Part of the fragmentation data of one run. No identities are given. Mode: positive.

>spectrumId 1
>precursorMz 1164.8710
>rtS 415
Ion m/z, Relative
184.0712, 222
760.5818, 1000
761.5878, 613
782.5706, 901
783.5562, 190
783.5793, 273
786.5980, 306
808.5870, 274
809.5999, 204
1164.8575, 957

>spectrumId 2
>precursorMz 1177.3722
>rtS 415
Ion m/z, Relative
184.0725, 124
760.5842, 1000
761.5895, 179
782.5643, 141
783.5709, 119
811.6006, 86
832.5817, 91
833.5883, 95
834.5995, 506
1177.3724, 401

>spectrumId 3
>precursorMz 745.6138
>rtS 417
Ion m/z, Relative
184.0738, 259
185.0775, 12
603.5349, 81
604.5370, 1000

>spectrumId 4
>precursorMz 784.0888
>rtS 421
Ion m/z, Relative
184.0733, 1000
185.0766, 58
627.5370, 42
724.5032, 28
760.5851, 55
762.5825, 34
782.5640, 69

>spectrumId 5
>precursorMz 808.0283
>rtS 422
Ion m/z, Relative
125.0011, 19
146.9832, 21
184.0733, 663
185.0773, 65
603.5375, 72
625.5149, 250
749.5063, 328
786.5988, 786
787.6049, 1000
788.6088, 456

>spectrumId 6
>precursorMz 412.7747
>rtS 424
Ion m/z, Relative
86.0966, 16
124.9996, 26
163.0174, 31
318.1732, 19
319.1950, 1000
321.2086, 17
323.2277, 107
337.2043, 16
347.2304, 15
412.7776, 524

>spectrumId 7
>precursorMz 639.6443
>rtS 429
Ion m/z, Relative
88.1118, 368
264.2671, 67
504.5199, 14
516.5123, 16
534.5283, 291
552.5294, 116
621.6038, 10
622.3124, 43
622.4160, 9
639.6406, 1000

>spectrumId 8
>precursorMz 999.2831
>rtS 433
Ion m/z, Relative
355.0693, 109
356.0747, 87
371.1026, 114
372.1011, 86
429.0873, 106
430.0966, 74
445.1185, 61
446.1210, 68
964.2613, 102
999.2861, 1000

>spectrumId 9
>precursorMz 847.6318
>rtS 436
Ion m/z, Relative
184.0729, 898
185.0772, 35
746.6030, 82
760.5812, 1000
774.6091, 30
788.6053, 19
789.6132, 101
834.5955, 22
835.6049, 30

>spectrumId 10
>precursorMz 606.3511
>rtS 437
Ion m/z, Relative
223.0527, 426
224.0560, 234
271.2067, 330
272.2099, 448
279.1154, 1000
280.1186, 900
335.1781, 619
336.1815, 804
494.1931, 222
550.2563, 305

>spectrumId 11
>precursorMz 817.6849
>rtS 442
Ion m/z, Relative
184.0726, 280
465.3439, 10
634.5280, 13
758.5161, 93
759.6353, 1000
817.6790, 637

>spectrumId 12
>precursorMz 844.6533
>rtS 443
Ion m/z, Relative
184.0728, 125
659.5994, 11
784.5781, 22
785.5420, 42
786.5992, 1000

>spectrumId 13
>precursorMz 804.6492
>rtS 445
Ion m/z, Relative
184.0734, 135
361.2741, 20
387.2903, 20
390.2736, 13
415.3226, 21
444.3277, 14
621.4902, 17
663.5690, 47
745.4805, 23
746.6029, 1000

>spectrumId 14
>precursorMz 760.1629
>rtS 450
Ion m/z, Relative
124.9991, 24
184.0728, 1000
185.0756, 56

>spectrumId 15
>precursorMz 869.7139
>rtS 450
Ion m/z, Relative
184.0730, 164
782.5671, 12
786.6060, 22
796.6230, 12
810.5963, 12
811.6652, 1000
869.7069, 220

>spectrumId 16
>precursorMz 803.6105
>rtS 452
Ion m/z, Relative
184.0732, 996
579.5375, 183
745.5939, 385
759.5422, 189
784.5809, 213
788.6191, 1000
789.6177, 230
794.6126, 191
795.6018, 175
796.6200, 930

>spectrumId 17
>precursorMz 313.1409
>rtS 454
Ion m/z, Relative
57.0811, 51
91.0553, 894
95.0837, 44
121.0222, 37
149.0222, 1000
205.0869, 228
257.2485, 36
269.0298, 73
278.2119, 37
313.1437, 423

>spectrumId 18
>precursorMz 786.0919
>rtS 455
Ion m/z, Relative
125.0003, 24
184.0733, 1000
185.0756, 24
724.5721, 12
726.5187, 20
762.5955, 15
767.6347, 24
783.5836, 12
783.6357, 22
784.5719, 13

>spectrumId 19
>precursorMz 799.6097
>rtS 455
Ion m/z, Relative
124.9987, 18
184.0729, 1000
185.0753, 18
627.5310, 21
658.5850, 41
751.5284, 50
781.6550, 47
788.6141, 376
789.6107, 30

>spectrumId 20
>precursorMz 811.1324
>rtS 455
Ion m/z, Relative
146.9810, 46
184.0729, 1000
605.5394, 45
606.5388, 34
627.5349, 158
628.5313, 128
751.5228, 210
752.5260, 179
774.5783, 41
788.6185, 141

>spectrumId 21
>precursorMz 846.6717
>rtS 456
Ion m/z, Relative
184.0732, 115
661.6113, 12
788.6133, 1000

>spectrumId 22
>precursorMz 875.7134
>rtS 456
Ion m/z, Relative
184.0736, 111
788.6171, 1000

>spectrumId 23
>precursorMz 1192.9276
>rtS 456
Ion m/z, Relative
184.0742, 207
785.6502, 231
786.5923, 174
788.6172, 763
789.6306, 341
808.6359, 279
809.6474, 172
810.6013, 1000
811.5931, 310
812.6204, 163

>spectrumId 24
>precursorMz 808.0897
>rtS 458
Ion m/z, Relative
184.0737, 273
506.3539, 55
603.5345, 75
624.5681, 246
625.5153, 266
748.5650, 158
749.5179, 296
749.5515, 112
788.6118, 112
808.0909, 1000

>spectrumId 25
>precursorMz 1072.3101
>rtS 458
Ion m/z, Relative
281.0508, 27
341.0143, 28
355.0670, 149
371.1001, 163
429.0868, 107
445.1203, 88
503.1040, 54
519.1423, 32
1037.2574, 71
1072.3054, 1000

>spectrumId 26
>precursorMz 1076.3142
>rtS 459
Ion m/z, Relative
355.0614, 44
356.0725, 59
357.0646, 68
371.1024, 47
373.0960, 78
431.0832, 111
432.0838, 54
447.1263, 57
1041.2748, 111
1076.3014, 1000

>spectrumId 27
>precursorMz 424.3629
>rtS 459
Ion m/z, Relative
88.1154, 40
89.0593, 66
89.0752, 29
133.0874, 172
195.1167, 43
239.1489, 820
389.2026, 49
407.3326, 428
407.3740, 37
424.3602, 1000

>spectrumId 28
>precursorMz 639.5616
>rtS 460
Ion m/z, Relative
337.2725, 62
338.2770, 172
339.2817, 319
340.2882, 299
341.2940, 254
342.2986, 132
604.5286, 783
621.6005, 61
622.5322, 240
639.5697, 1000

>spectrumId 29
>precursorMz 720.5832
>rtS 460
Ion m/z, Relative
100.1123, 8
184.0730, 136
296.2907, 10
468.3105, 6
579.5338, 568
605.5511, 17
720.5770, 1000

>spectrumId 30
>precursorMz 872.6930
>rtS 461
Ion m/z, Relative
184.0732, 153
687.6268, 16
785.6492, 13
789.6190, 26
813.5804, 12
814.6312, 1000

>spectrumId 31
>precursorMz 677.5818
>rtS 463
Ion m/z, Relative
59.0634, 165
379.2813, 22
380.2823, 28
558.1766, 14
579.5363, 69
600.5032, 18
616.1841, 16
617.1801, 218
660.5305, 14
677.5767, 1000

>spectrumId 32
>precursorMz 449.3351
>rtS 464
Ion m/z, Relative
59.0630, 600
123.0831, 8
410.3011, 29
419.3139, 185
449.3387, 1000

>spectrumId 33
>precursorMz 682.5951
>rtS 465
Ion m/z, Relative
100.1130, 180
496.2711, 42
497.2737, 71
552.3401, 55
553.3333, 97
608.3748, 19
608.4039, 24
609.3984, 127
665.4589, 584
682.5992, 1000

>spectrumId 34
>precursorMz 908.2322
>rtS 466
Ion m/z, Relative
267.0013, 28
281.0496, 40
297.0835, 21
341.0173, 67
355.0703, 175
371.1028, 208
429.0894, 83
445.1201, 141
849.6638, 28
908.2379, 1000

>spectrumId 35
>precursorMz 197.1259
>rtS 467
Ion m/z, Relative
113.0331, 782
113.9567, 103
114.9506, 156
114.9551, 173
154.9788, 121
155.0476, 181
155.0823, 692
155.1158, 201
155.9751, 452
197.1299, 1000

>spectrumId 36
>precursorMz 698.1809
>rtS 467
Ion m/z, Relative
498.1388, 28
521.1350, 106
579.1453, 28
594.1671, 153
638.1577, 1000
656.1652, 95
698.1776, 505

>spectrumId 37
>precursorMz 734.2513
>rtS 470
Ion m/z, Relative
184.0729, 86
557.1660, 11
593.5801, 13
616.1782, 1000
674.2318, 172
734.2565, 96

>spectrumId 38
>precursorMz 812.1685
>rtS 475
Ion m/z, Relative
184.0728, 1000
750.5760, 210
751.5789, 131
776.5817, 178
777.5909, 174
787.6699, 564
788.6694, 490
809.6447, 939
810.6528, 833
812.1632, 415

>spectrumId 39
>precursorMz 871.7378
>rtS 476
Ion m/z, Relative
184.0730, 158
813.6819, 1000
871.7336, 162

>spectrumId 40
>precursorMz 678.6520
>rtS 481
Ion m/z, Relative
59.0643, 102
379.2823, 18
381.3056, 17
383.3149, 38
489.3889, 48
517.4340, 14
580.5370, 37
618.1714, 37
620.6010, 15
678.6499, 1000

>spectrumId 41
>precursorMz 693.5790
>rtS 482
Ion m/z, Relative
59.0638, 250
236.2392, 197
254.2482, 59
558.5676, 76
576.5718, 1000
578.5241, 361
578.5588, 55
594.5677, 174
594.6078, 73
602.5877, 93

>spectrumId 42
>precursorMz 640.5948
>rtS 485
Ion m/z, Relative
337.2726, 84
338.2776, 161
339.2823, 175
340.2916, 100
341.3020, 149
342.3069, 200
343.3107, 130
604.5361, 34
605.5397, 1000
623.5493, 77

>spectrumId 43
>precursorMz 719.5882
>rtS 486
Ion m/z, Relative
59.0639, 109
184.0717, 33
262.2546, 62
602.5917, 156
604.5357, 17
620.5884, 46
628.6072, 38
646.6169, 31
659.4901, 47
719.5865, 1000

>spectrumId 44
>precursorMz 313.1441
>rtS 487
Ion m/z, Relative
88.1118, 38
91.0551, 700
142.1194, 29
149.0223, 1000
170.1139, 43
171.0758, 32
205.0866, 260
212.1316, 69
296.1603, 28
296.2120, 70

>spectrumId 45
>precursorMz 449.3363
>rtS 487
Ion m/z, Relative
59.0625, 587
419.3151, 27
419.3421, 53
428.8276, 70
432.3157, 16
449.3356, 1000

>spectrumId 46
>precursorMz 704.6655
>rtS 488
Ion m/z, Relative
59.0633, 83
125.0050, 6
184.0727, 222
185.0775, 31
264.2690, 6
370.3476, 23
687.6477, 10
704.6629, 1000

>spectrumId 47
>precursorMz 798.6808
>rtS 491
Ion m/z, Relative
184.0736, 653
264.2684, 153
391.2851, 243
600.6076, 101
618.6233, 418
636.6248, 75
739.5577, 101
780.6677, 1000
782.5560, 82
787.6743, 80

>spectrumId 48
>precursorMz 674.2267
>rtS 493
Ion m/z, Relative
555.1603, 23
557.1698, 57
614.1799, 555
616.1744, 1000
674.2256, 250

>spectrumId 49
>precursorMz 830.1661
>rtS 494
Ion m/z, Relative
184.0725, 154
653.6046, 98
764.5911, 178
765.5977, 155
776.5895, 194
777.5975, 137
811.6877, 189
823.6661, 1000
824.6708, 768
830.1635, 574

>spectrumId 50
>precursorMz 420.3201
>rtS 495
Ion m/z, Relative
162.9493, 119
313.0099, 69
325.0396, 164
343.0553, 63
367.3477, 56
385.3434, 106
403.1525, 69
403.3566, 49
411.3141, 281
420.3189, 1000

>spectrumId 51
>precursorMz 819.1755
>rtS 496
Ion m/z, Relative
184.0729, 838
641.5977, 231
760.5925, 245
764.5912, 252
765.5995, 391
801.6888, 1000
802.6879, 862
813.6855, 824
814.6910, 795
819.1683, 582

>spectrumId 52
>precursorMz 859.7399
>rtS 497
Ion m/z, Relative
184.0726, 176
385.2737, 20
386.2741, 19
474.3677, 12
475.3705, 12
718.6243, 12
786.5939, 10
801.6822, 1000
859.7289, 260

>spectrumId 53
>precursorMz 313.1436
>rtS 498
Ion m/z, Relative
57.0740, 26
65.0436, 56
88.1162, 33
91.0560, 690
149.0226, 1000
205.0874, 243
253.1588, 55
254.1048, 46
271.9395, 86
313.1481, 530

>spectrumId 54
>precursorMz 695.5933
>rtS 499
Ion m/z, Relative
59.0633, 193
580.5358, 372
654.3228, 9
695.5916, 1000

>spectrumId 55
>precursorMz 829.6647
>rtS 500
Ion m/z, Relative
184.0727, 1000
185.0752, 131
640.6023, 104
652.5995, 105
764.5939, 280
776.5928, 305
794.6808, 105
812.6850, 98
823.6626, 769
824.6660, 94

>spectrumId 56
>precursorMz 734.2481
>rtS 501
Ion m/z, Relative
184.0720, 49
616.1754, 1000
638.1532, 25
674.2314, 176
734.2501, 84

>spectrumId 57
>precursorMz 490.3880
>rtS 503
Ion m/z, Relative
83.0879, 40
95.0514, 37
100.1132, 611
149.0222, 23
361.2936, 63
361.3109, 75
417.3702, 354
417.3969, 19
473.4294, 123
490.3856, 1000

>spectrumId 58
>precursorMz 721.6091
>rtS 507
Ion m/z, Relative
59.0635, 95
264.2672, 230
282.2786, 43
580.5369, 63
586.5878, 81
604.6008, 1000
622.6124, 290
630.6181, 212
648.6323, 72
721.6025, 757

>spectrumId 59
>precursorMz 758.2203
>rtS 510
Ion m/z, Relative
147.0656, 17
184.0729, 36
221.0838, 35
281.0506, 170
341.0180, 78
355.0701, 55
415.0378, 52
429.0882, 91
503.1069, 128
758.2207, 1000

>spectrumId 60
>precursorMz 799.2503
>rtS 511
Ion m/z, Relative
59.0627, 102
184.0719, 484
760.5792, 147
760.6113, 114
778.5972, 132
781.6066, 83
781.6277, 99
782.5696, 353
783.5783, 133
799.2479, 1000

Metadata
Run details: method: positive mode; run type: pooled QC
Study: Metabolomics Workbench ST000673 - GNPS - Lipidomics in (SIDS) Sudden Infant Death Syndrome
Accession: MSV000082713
